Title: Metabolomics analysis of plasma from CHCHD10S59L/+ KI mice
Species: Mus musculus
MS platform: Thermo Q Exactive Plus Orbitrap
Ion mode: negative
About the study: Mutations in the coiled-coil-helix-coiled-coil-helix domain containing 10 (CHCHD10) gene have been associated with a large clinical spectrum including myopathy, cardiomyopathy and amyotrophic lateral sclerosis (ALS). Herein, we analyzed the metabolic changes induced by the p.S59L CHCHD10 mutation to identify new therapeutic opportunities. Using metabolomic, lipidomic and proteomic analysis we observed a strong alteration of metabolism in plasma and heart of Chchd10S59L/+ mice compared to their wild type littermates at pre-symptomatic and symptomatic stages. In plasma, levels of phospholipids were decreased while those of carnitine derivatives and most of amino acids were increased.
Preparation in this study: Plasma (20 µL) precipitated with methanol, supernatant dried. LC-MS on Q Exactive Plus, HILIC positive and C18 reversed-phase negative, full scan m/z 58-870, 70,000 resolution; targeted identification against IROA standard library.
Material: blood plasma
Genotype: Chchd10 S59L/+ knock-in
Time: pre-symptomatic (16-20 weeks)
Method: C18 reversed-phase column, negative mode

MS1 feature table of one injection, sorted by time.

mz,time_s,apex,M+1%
104.927,69,8.4e5,-
67.274,69,1.8e5,-
291.220,69,9.1e5,-
126.904,69,4.1e5,-
231.045,69,3.5e5,-
690.001,69,8.2e5,-
687.003,69,4.8e5,-
124.006,69,3.6e5,-
212.023,69,1.9e5,-
144.922,69,1.2e6,-
387.072,69,4.4e5,-
177.040,69,4.4e5,-
145.097,69,2.8e5,-
373.009,69,2.5e5,-
148.043,70,7.1e5,-
180.981,70,4.7e5,-
59.012,70,1.8e5,-
259.950,70,3.1e5,-
168.980,70,6.5e5,-
628.093,70,2.0e5,-
103.002,71,1.0e6,-
111.019,71,5.7e5,-
138.970,71,5.5e5,-
579.084,71,4.6e5,-
116.034,71,4.6e5,-
99.007,71,4.5e5,-
219.014,71,3.7e5,-
131.034,71,3.0e5,-
78.958,71,3.5e5,-
163.024,71,6.0e5,-
225.062,71,3.4e5,-
243.063,72,3.4e5,-
207.014,72,5.3e5,-
415.964,72,2.9e5,-
88.038,72,7.4e5,-
89.000,73,5.6e5,-
644.089,73,6.4e5,-
445.097,73,5.5e5,-
586.182,73,3.7e5,-
641.090,73,8.7e5,-
274.076,73,7.3e5,-
190.035,73,4.8e5,-
187.072,74,8.9e5,-
101.023,74,4.3e5,-
226.976,74,3.9e5,-
291.477,74,3.8e5,-
221.030,74,4.1e5,-
86.023,74,4.0e5,-
100.925,74,3.5e5,-
117.918,74,2.7e5,-
445.581,74,7.1e5,-
143.081,74,4.8e5,-
204.950,74,4.7e5,-
241.974,74,3.3e5,-
203.103,74,9.9e5,-
300.006,74,7.2e5,-
291.731,74,3.6e5,-
244.968,74,3.6e5,-
114.054,74,2.6e5,-
60.595,75,4.1e5,-
674.042,75,3.6e5,-
186.045,75,9.2e5,-
59.011,75,3.9e5,-
58.003,75,3.7e5,-
72.896,75,2.6e5,-
71.012,75,1.0e6,-
219.014,76,4.3e5,-
58.004,76,4.0e5,-
248.097,76,6.0e5,-
290.691,76,4.1e5,-
233.030,76,3.6e5,-
116.070,76,4.6e5,-
740.257,76,2.3e5,-
88.039,77,9.7e5,-
177.040,77,4.7e5,-
290.943,77,3.4e5,-
59.012,77,3.8e5,-
160.024,77,2.7e5,-
89.002,78,3.2e5,-
207.051,78,4.4e5,-
72.992,78,2.3e5,-
88.039,78,9.4e5,-
168.024,78,9.1e5,-
157.097,78,8.0e5,-
225.062,78,3.3e5,-
143.034,78,2.2e5,-
75.007,78,1.2e6,-
264.988,79,4.1e5,-
290.691,79,3.9e5,-
415.964,79,2.6e5,-
132.029,79,2.5e5,-
418.963,79,3.4e5,-
740.291,79,3.8e5,-
87.030,79,2.6e5,-
174.040,80,1.2e6,-
72.646,80,1.9e5,-
266.946,80,7.2e5,-
183.015,80,4.5e5,-
635.094,80,3.5e5,-
391.057,80,3.8e5,-
291.476,80,3.2e5,-
116.070,80,3.0e5,-
168.017,80,2.8e5,-
184.985,81,3.7e5,-
145.097,81,2.1e5,-
133.922,81,1.9e5,-
144.922,81,1.2e6,-
117.918,81,2.9e5,-
105.018,81,2.5e5,-
315.042,81,9.2e5,-
203.997,81,4.4e5,-
137.891,81,2.6e5,-
119.034,81,5.9e5,-
203.067,81,3.0e5,-
391.046,82,6.9e5,-
646.089,82,5.3e5,-
674.042,82,3.0e5,-
642.094,82,2.8e5,-
635.094,82,3.4e5,-
622.133,82,3.5e5,-
217.016,83,2.3e5,-
171.077,83,1.7e5,-
291.213,83,8.2e5,-
627.091,83,7.5e5,-
226.975,83,1.9e5,-
661.097,84,1.1e6,35
690.001,84,9.1e5,-
687.002,84,4.9e5,-
93.381,84,2.2e5,-
290.946,84,8.1e5,-
483.111,84,6.9e5,-
88.039,84,6.0e5,-
85.028,84,5.0e5,-
630.992,85,2.7e5,-
353.997,85,2.7e5,-
333.004,85,2.6e5,-
290.955,85,5.0e5,-
635.094,85,2.9e5,-
416.962,85,1.9e5,-
373.009,85,3.2e5,-
129.018,86,1.1e6,-
638.148,86,7.5e5,29
58.301,86,3.1e5,-
190.950,86,2.7e5,-
130.997,86,1.9e5,-
307.079,86,3.3e5,-
628.094,86,2.1e5,-
184.954,86,9.1e5,-
225.061,86,2.1e5,-
448.961,86,2.0e5,-
505.093,86,3.9e5,-
216.070,87,3.3e5,-
154.998,87,2.2e5,-
714.009,87,2.7e5,-
348.006,87,2.3e5,-
181.069,87,6.4e5,-
132.029,88,2.9e5,-
329.030,88,2.6e5,-
329.040,88,6.8e5,-
443.921,88,6.6e5,-
691.003,88,3.1e5,-
406.993,88,2.9e5,-
692.006,88,2.4e5,-
288.988,88,2.1e5,-
78.971,88,1.9e5,-
346.056,88,9.0e5,-
447.959,88,7.6e5,-
458.109,88,7.5e5,-
345.964,88,7.0e5,-
411.033,88,3.7e5,-
425.006,88,3.5e5,-
351.057,88,3.3e5,-
157.097,88,1.9e5,-
435.959,88,1.8e5,-
291.212,88,1.8e5,-
248.054,88,1.8e5,-
234.081,89,4.4e5,-
478.017,89,2.3e5,-
231.062,89,1.9e5,-
145.036,89,3.7e5,-
157.061,89,3.4e5,-
99.924,90,8.7e5,-
351.998,90,6.6e5,-
648.088,90,2.5e5,-
279.909,90,2.4e5,-
649.085,90,4.7e5,-
117.918,90,2.8e5,-
645.089,90,1.0e6,-
157.900,90,4.2e5,-
137.891,90,2.5e5,-
647.086,91,5.7e5,-
401.954,91,3.3e5,-
331.995,91,3.0e5,-
111.019,91,2.9e5,-
348.999,91,5.2e5,-
175.072,91,5.0e5,-
698.000,91,4.3e5,-
132.899,91,3.3e5,-
353.899,91,2.1e5,-
289.937,91,4.2e5,-
